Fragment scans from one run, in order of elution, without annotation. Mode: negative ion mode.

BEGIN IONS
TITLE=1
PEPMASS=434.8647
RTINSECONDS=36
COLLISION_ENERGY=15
174.955 100
130.966 59
304.910 47
146.960 17
86.977 14
102.972 8
230.911 5
305.910 4
118.966 4
175.959 4
176.957 3
149.959 2
306.916 2
END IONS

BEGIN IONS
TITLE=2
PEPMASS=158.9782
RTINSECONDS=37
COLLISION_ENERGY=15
114.990 100
71.134 77
END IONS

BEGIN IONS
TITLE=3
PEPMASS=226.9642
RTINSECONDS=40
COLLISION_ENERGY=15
136.922 100
180.910 39
151.052 37
93.046 20
154.064 16
135.915 16
168.073 13
107.061 12
152.916 12
169.077 12
96.959 10
154.914 9
168.078 5
END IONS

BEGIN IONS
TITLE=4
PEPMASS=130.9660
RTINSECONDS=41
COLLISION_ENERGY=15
88.042 100
END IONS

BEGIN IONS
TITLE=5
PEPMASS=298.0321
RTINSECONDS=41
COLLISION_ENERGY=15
92.929 100
151.049 70
227.007 62
193.025 61
154.062 52
96.958 49
169.083 49
108.900 45
94.926 43
114.055 36
170.989 35
166.106 34
148.979 30
152.917 29
232.033 29
168.076 28
198.988 28
237.063 26
176.053 24
130.950 21
67.029 20
196.127 20
206.006 20
170.893 20
165.037 20
62.964 19
152.884 18
212.048 18
END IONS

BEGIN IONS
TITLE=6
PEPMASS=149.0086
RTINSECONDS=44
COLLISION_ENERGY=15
149.008 100
72.993 33
131.030 32
87.010 18
103.005 17
88.010 14
END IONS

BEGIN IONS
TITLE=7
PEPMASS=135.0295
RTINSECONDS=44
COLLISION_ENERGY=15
135.028 100
75.007 77
53.178 52
117.022 38
END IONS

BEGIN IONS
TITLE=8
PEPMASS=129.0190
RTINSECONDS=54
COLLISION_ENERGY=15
71.235 100
END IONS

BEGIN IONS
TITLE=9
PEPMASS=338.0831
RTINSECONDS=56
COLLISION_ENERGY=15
162.055 100
147.033 27
96.960 21
163.057 14
151.887 13
147.029 13
161.046 12
148.038 12
164.033 12
167.882 10
216.908 5
102.035 5
127.958 5
218.910 5
163.062 5
166.911 4
88.932 4
205.917 4
119.046 4
134.059 4
75.007 4
134.976 4
138.012 4
272.822 4
99.025 3
127.052 3
250.973 3
303.799 3
END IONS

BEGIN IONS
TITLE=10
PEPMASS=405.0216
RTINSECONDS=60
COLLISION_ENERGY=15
111.008 100
191.018 71
87.008 13
112.012 7
85.029 6
192.022 5
129.019 5
173.007 4
232.868 2
155.000 2
97.033 2
67.017 2
END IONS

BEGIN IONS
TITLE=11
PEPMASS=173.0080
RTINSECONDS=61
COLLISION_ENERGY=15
88.042 100
END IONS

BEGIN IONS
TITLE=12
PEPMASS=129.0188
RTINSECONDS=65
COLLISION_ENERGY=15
128.306 100
129.038 92
END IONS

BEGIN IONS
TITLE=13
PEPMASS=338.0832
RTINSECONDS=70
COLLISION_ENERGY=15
162.055 100
166.049 36
147.031 32
194.041 25
227.997 14
163.057 10
212.903 10
166.044 9
165.900 8
205.937 8
116.007 8
247.926 6
168.026 6
99.008 6
163.062 6
184.063 6
119.050 5
166.876 5
162.020 5
87.008 5
148.038 5
208.852 4
210.900 4
263.948 4
219.033 4
117.020 4
67.019 4
134.056 4
END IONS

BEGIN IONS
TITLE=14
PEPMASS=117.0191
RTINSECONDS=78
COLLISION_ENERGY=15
73.594 100
99.927 79
END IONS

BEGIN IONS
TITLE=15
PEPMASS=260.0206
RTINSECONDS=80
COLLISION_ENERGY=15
119.050 100
121.030 91
150.034 52
150.030 41
163.039 34
180.064 30
180.069 29
260.019 24
135.044 23
96.961 20
179.056 19
178.052 19
199.007 17
181.069 16
203.000 15
79.960 13
93.034 13
165.056 12
165.051 11
178.056 10
91.980 9
122.037 9
136.939 9
151.038 8
155.005 8
98.958 8
160.886 7
196.070 6
END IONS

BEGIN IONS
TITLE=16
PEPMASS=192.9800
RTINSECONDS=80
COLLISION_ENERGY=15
164.986 100
192.977 90
79.956 67
149.018 59
114.029 51
165.990 41
120.941 29
END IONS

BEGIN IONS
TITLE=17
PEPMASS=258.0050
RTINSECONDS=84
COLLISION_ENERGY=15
178.050 100
134.061 35
179.053 25
163.026 23
107.050 14
182.928 11
160.041 10
148.891 10
107.038 9
149.058 9
150.055 9
119.050 9
162.019 7
180.064 7
150.051 7
135.047 7
163.046 7
147.027 6
146.026 6
173.063 5
119.154 5
170.984 5
106.069 5
109.026 5
209.979 5
258.005 5
105.022 5
152.041 5
END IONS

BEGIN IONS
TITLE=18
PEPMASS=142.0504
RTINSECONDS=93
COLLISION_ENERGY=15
54.547 100
END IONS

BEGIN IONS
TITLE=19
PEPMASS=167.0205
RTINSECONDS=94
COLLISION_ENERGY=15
167.020 100
151.048 82
END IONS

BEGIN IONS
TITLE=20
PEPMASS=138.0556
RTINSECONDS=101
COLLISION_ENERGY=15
127.052 100
END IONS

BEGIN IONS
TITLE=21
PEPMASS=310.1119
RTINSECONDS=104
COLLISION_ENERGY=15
178.073 100
133.015 44
310.114 17
85.030 7
162.023 7
135.032 6
66.010 6
147.067 6
138.019 5
276.867 5
162.042 5
266.982 5
144.066 5
149.982 5
179.078 5
193.109 5
198.997 5
93.033 4
82.945 4
179.071 4
228.832 4
184.011 4
167.883 4
266.008 4
106.027 3
178.046 3
194.030 3
153.050 3
END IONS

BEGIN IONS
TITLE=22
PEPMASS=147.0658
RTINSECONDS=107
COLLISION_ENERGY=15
147.065 100
101.062 80
134.019 77
END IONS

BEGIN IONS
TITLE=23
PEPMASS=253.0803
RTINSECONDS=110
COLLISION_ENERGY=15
131.035 100
175.087 73
117.057 61
176.090 33
136.015 21
128.035 21
133.051 17
232.920 17
175.083 17
132.043 12
151.073 12
129.106 11
96.960 11
125.077 10
176.096 5
END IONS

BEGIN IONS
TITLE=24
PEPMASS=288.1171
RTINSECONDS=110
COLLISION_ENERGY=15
148.039 100
123.012 91
79.957 84
155.952 84
253.081 80
231.042 70
139.074 57
98.024 54
170.975 52
165.031 50
99.927 48
99.964 43
224.851 43
271.016 43
200.068 39
149.060 38
203.101 38
100.040 37
117.018 34
191.084 34
199.063 34
83.050 32
124.004 32
156.065 32
162.890 32
179.109 32
203.004 32
244.125 32
END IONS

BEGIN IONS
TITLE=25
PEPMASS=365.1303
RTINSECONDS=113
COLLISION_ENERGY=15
284.087 100
285.090 36
160.040 21
205.097 16
162.018 12
130.087 11
159.032 10
201.103 10
173.034 10
242.067 10
85.029 9
285.948 9
148.041 8
207.125 8
166.086 7
347.130 7
243.066 7
227.996 7
204.068 6
213.041 6
257.073 6
113.036 5
161.035 5
310.115 5
143.060 4
239.115 4
149.044 4
120.028 4
END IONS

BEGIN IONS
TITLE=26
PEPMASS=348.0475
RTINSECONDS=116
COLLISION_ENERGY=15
268.092 100
226.072 18
269.095 15
226.083 10
199.061 8
241.082 7
184.062 5
172.050 4
348.047 4
227.075 2
END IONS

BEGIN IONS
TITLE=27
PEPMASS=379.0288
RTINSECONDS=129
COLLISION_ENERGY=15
123.045 100
203.001 94
299.075 12
204.003 11
124.048 7
315.169 6
122.038 5
300.078 5
113.024 4
175.025 3
108.022 2
85.030 2
204.996 2
195.149 2
END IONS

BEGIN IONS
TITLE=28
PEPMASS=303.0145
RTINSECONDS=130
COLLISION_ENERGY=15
124.007 100
79.958 43
225.075 37
223.059 37
149.025 31
166.064 31
208.040 30
165.056 29
106.980 27
286.073 26
260.098 24
151.041 20
193.016 17
179.071 15
276.088 11
160.040 11
150.033 10
153.059 10
113.064 10
131.036 9
213.025 9
164.049 8
121.029 8
121.034 8
219.234 8
100.007 7
224.063 7
93.074 7
END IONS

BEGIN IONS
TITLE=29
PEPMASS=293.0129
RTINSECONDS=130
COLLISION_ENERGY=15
213.960 100
178.991 32
214.967 26
215.957 22
214.960 6
216.961 6
179.996 5
131.071 4
122.988 3
164.072 3
114.023 2
END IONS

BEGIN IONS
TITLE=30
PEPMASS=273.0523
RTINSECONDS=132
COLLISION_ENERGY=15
134.037 100
193.049 62
178.026 56
151.087 46
149.061 21
133.030 16
145.062 14
135.040 12
193.097 12
127.051 10
177.042 9
195.066 8
194.053 7
162.020 5
128.035 4
109.040 4
79.957 3
179.030 3
125.074 3
152.091 3
162.056 3
273.053 2
125.069 2
169.063 2
187.071 2
END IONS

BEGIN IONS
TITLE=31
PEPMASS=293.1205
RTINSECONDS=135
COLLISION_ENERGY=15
204.983 100
268.943 94
126.011 21
77.966 18
121.040 10
202.967 7
203.975 7
123.996 7
189.972 6
205.986 6
169.007 4
269.946 4
231.992 3
104.037 3
END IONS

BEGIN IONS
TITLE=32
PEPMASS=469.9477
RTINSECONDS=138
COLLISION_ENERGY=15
172.990 100
403.192 36
93.035 15
404.192 12
245.011 9
173.994 7
203.001 6
165.054 6
79.957 4
405.194 4
266.993 4
425.169 3
415.155 3
211.041 3
174.986 3
361.765 3
401.180 2
121.068 2
108.021 2
293.141 2
173.985 2
END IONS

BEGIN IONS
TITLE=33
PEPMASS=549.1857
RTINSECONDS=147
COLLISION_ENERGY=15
145.062 100
212.000 56
263.100 45
222.122 32
127.050 31
309.104 26
109.041 23
519.219 14
275.023 13
254.151 12
222.127 11
242.141 11
241.118 11
240.133 10
379.050 10
85.029 9
188.168 9
280.960 9
306.987 9
286.980 8
242.124 8
252.018 8
322.044 8
328.000 8
503.113 7
184.096 7
518.223 7
386.430 7
END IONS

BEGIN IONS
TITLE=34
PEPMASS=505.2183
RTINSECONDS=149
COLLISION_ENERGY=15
145.061 100
241.118 44
242.009 20
127.051 19
212.002 13
162.055 12
263.100 8
146.067 7
199.102 7
242.117 7
227.995 6
163.061 6
109.041 6
304.046 6
306.918 6
139.076 5
251.067 5
351.068 5
372.134 5
178.050 5
162.061 5
277.148 4
284.162 4
458.203 4
347.277 4
242.124 4
371.128 4
505.215 4
END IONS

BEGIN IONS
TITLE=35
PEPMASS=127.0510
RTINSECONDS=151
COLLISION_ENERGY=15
127.055 100
END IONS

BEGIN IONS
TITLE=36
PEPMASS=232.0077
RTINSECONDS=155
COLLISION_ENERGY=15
108.022 100
108.045 82
107.040 48
151.062 45
153.058 37
133.066 35
124.008 31
99.957 28
163.040 28
128.930 27
149.059 25
171.044 25
150.029 22
168.863 22
109.029 19
189.100 19
142.005 18
167.106 18
151.044 16
151.039 15
END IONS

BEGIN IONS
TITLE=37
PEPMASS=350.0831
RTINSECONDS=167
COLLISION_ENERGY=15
285.017 100
272.028 60
158.057 56
274.108 56
180.974 53
125.015 47
107.051 44
149.177 36
193.031 36
99.962 33
END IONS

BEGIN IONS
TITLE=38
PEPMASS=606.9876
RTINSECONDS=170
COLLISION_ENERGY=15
187.006 100
396.997 25
107.050 14
188.009 9
398.002 4
189.001 3
398.994 2
79.957 2
END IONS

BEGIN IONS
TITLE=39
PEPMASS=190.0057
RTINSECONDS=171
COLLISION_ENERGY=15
107.050 100
108.054 13
109.056 10
190.005 2
END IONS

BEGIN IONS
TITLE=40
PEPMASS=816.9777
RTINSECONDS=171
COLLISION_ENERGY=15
187.006 100
396.997 65
188.010 8
397.998 8
107.051 7
399.002 5
398.991 5
189.002 4
79.957 2
END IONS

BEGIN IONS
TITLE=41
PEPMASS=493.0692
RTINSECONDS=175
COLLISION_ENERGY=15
187.006 100
107.051 20
188.006 6
188.011 5
493.071 5
189.002 5
79.958 3
END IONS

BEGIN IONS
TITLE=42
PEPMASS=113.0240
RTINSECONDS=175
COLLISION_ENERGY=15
89.402 100
END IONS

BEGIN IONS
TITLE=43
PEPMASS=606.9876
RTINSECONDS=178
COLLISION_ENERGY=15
187.006 100
396.998 24
107.050 12
188.009 12
189.002 4
79.957 4
398.989 3
398.002 2
END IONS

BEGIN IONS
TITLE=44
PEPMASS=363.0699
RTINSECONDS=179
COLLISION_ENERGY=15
167.033 100
363.069 75
247.140 58
254.170 57
168.102 50
181.087 47
107.051 47
285.124 45
205.088 43
207.103 43
175.076 41
122.034 37
147.084 36
192.192 36
268.097 36
170.081 33
85.029 33
154.024 33
193.032 33
298.124 33
123.079 30
215.088 30
207.066 30
136.932 29
176.918 29
187.005 28
152.068 26
182.056 26
END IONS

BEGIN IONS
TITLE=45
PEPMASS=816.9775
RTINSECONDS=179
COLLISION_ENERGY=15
187.005 100
396.995 32
188.007 18
511.115 18
397.004 18
313.102 12
107.051 11
465.129 11
698.081 11
737.360 10
403.003 10
398.007 9
623.032 9
541.002 9
306.954 9
415.135 9
473.144 9
494.699 9
79.956 8
254.993 8
586.135 8
607.118 8
279.960 8
401.171 7
442.033 7
489.133 7
783.983 7
332.041 7
END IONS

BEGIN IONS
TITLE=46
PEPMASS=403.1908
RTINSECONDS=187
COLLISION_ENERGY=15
403.189 100
113.024 17
85.030 14
269.029 14
85.066 8
230.019 8
188.079 7
326.098 7
179.116 7
342.156 6
208.941 6
355.272 6
360.132 6
155.103 6
270.039 5
327.083 5
345.151 5
392.963 5
334.150 5
268.947 5
269.874 5
386.142 5
388.168 5
181.133 4
152.119 4
182.944 4
222.119 4
248.899 4
END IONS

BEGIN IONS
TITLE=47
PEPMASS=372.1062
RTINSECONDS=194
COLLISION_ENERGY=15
292.152 100
372.107 54
135.045 37
293.155 23
191.071 14
222.114 7
155.105 6
239.088 4
136.049 3
163.077 3
122.037 2
294.155 2
END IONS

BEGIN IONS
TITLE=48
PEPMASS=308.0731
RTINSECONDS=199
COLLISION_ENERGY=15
132.046 100
291.114 86
247.092 53
232.153 50
155.107 49
130.968 36
197.918 33
138.094 29
186.886 29
164.077 27
216.987 23
229.121 23
281.088 23
79.956 23
86.977 22
241.118 22
136.923 22
96.961 21
216.919 20
226.831 20
219.087 19
84.960 18
141.093 18
231.088 18
293.133 18
204.783 17
131.084 17
179.900 17
END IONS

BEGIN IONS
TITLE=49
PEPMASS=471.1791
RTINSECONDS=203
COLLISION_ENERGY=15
295.152 100
205.123 55
471.180 36
296.156 18
277.138 12
206.128 6
269.113 6
113.025 5
187.110 5
269.120 5
175.024 5
231.136 5
99.008 5
185.097 4
278.146 4
277.147 3
149.095 3
188.114 3
278.138 3
203.143 3
187.008 3
163.111 2
403.201 2
299.126 2
231.141 2
END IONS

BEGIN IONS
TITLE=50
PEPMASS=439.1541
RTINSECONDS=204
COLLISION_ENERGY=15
153.092 100
113.024 36
219.137 19
154.096 19
259.173 13
152.085 12
204.113 9
149.058 8
203.077 7
265.140 7
331.690 7
239.079 7
118.022 7
151.110 7
264.136 7
354.998 7
147.011 6
175.108 6
317.169 6
374.030 6
397.129 6
143.051 6
145.931 6
142.096 6
261.149 6
362.748 6
424.975 5
233.042 5
END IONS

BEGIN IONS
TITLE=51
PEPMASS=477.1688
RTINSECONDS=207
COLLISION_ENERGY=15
305.096 100
147.042 26
261.111 17
301.143 16
191.069 15
165.052 14
85.029 9
477.169 9
161.062 8
115.002 8
146.072 7
203.072 7
302.142 7
439.713 6
303.148 5
390.105 5
93.035 5
164.916 5
72.993 5
208.866 4
175.075 4
239.129 4
255.108 4
373.143 4
145.028 4
239.833 4
255.122 4
409.100 4
END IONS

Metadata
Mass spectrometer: Waters SYNAPT G2-S
